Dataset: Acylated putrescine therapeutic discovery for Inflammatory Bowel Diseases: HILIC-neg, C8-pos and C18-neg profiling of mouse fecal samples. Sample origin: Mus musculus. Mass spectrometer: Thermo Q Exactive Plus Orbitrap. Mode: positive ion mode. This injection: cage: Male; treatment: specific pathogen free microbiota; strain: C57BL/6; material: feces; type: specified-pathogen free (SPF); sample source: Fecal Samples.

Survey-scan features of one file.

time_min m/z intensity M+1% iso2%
7.96 625.552 1.4e6 - -
7.96 697.524 1.3e6 - -
7.96 654.979 1.0e6 109 -
7.96 516.144 6.3e5 - -
7.96 575.433 3.8e5 - -
7.96 574.680 1.9e6 - -
7.96 585.436 1.6e6 29 -
7.96 643.972 1.0e6 117 -
7.96 852.618 7.8e5 140 -
7.96 683.183 7.6e5 - -
7.96 526.899 5.6e5 104 -
7.96 713.766 4.2e5 - -
7.96 439.334 3.5e5 - -
7.97 633.718 8.9e5 - -
7.97 838.946 5.4e5 - -
7.98 761.231 6.1e5 - -
7.98 853.621 4.3e5 - -
7.98 411.362 2.1e6 37 -
7.98 574.430 1.4e6 89 -
7.98 719.569 5.8e5 42 -
7.98 550.417 3.6e5 - -
7.99 575.182 8.3e5 - -
7.99 689.559 7.1e5 61 -
7.99 691.753 6.6e5 47 -
7.99 1015.256 5.5e5 - -
7.99 563.673 1.7e6 - -
7.99 632.966 1.3e6 97 -
7.99 837.943 1.1e6 106 -
7.99 636.496 7.1e5 - -
7.99 542.493 6.1e5 - -
7.99 641.510 5.9e5 - -
8.00 622.962 3.9e5 - -
8.00 633.217 1.7e6 7 -
8.00 515.893 6.1e5 92 -
8.00 702.760 4.5e5 - -
8.00 691.502 4.4e5 - -
8.01 563.423 1.3e6 112 -
8.01 552.918 1.1e6 - -
8.01 582.486 1.1e6 36 -
8.01 823.602 1.7e6 - -
8.01 564.175 5.6e5 - -
8.01 688.491 3.7e5 - -
8.02 686.628 2.0e6 - -
8.02 621.959 1.5e6 - -
8.02 680.496 5.6e5 - -
8.02 786.572 4.9e5 50 -
8.02 548.408 3.6e5 - -
8.02 692.004 5.2e5 - -
8.03 622.210 1.9e6 46 -
8.03 823.267 1.2e6 65 -
8.03 681.248 4.6e5 - -
8.03 435.360 2.1e6 32 -
8.03 742.538 9.4e5 47 12
8.03 687.631 5.7e5 - -
8.03 553.169 5.3e5 - -
8.03 430.403 5.1e5 26 -
8.04 732.598 1.4e6 44 -
8.04 622.461 1.4e6 - -
8.04 808.592 1.4e6 145 -
8.04 823.936 1.1e6 - -
8.04 611.705 8.6e5 - -
8.04 669.489 7.8e5 - -
8.04 665.655 5.1e5 51 -
8.04 1086.798 5.0e5 115 -
8.04 610.953 1.5e6 102 -
8.04 754.581 1.0e6 45 -
8.04 680.747 8.0e5 - -
8.04 886.976 5.7e5 - -
8.04 646.541 3.5e5 41 -
8.04 306.277 5.6e5 - -
8.05 670.242 4.6e5 - -
8.05 611.204 2.0e6 - -
8.05 541.661 1.1e6 - -
8.05 680.997 6.9e5 - -
8.05 611.956 4.2e5 - -
8.06 552.667 1.6e6 - -
8.06 541.410 1.0e6 68 -
8.06 886.641 3.6e5 85 -
8.07 793.917 1.8e6 123 -
8.07 599.946 1.7e6 91 -
8.07 794.920 9.5e5 - -
8.07 1064.785 5.9e5 120 -
8.07 449.375 1.4e6 39 -
8.07 552.415 1.2e6 - -
8.07 669.740 9.8e5 - -
8.07 669.991 8.1e5 - -
8.07 542.162 4.5e5 - -
8.07 459.439 4.1e5 - -
8.08 794.585 1.9e6 - -
8.08 589.441 1.3e6 - -
8.08 872.300 8.0e5 81 -
8.08 887.310 3.9e5 - -
8.08 530.654 1.1e6 - -
8.08 659.235 6.7e5 - -
8.09 458.436 1.0e6 - -
8.09 686.473 6.7e5 40 -
8.09 648.479 4.1e5 - -
8.09 530.905 8.1e5 - -
8.10 1042.772 1.2e6 117 -
8.10 668.619 9.9e5 51 -
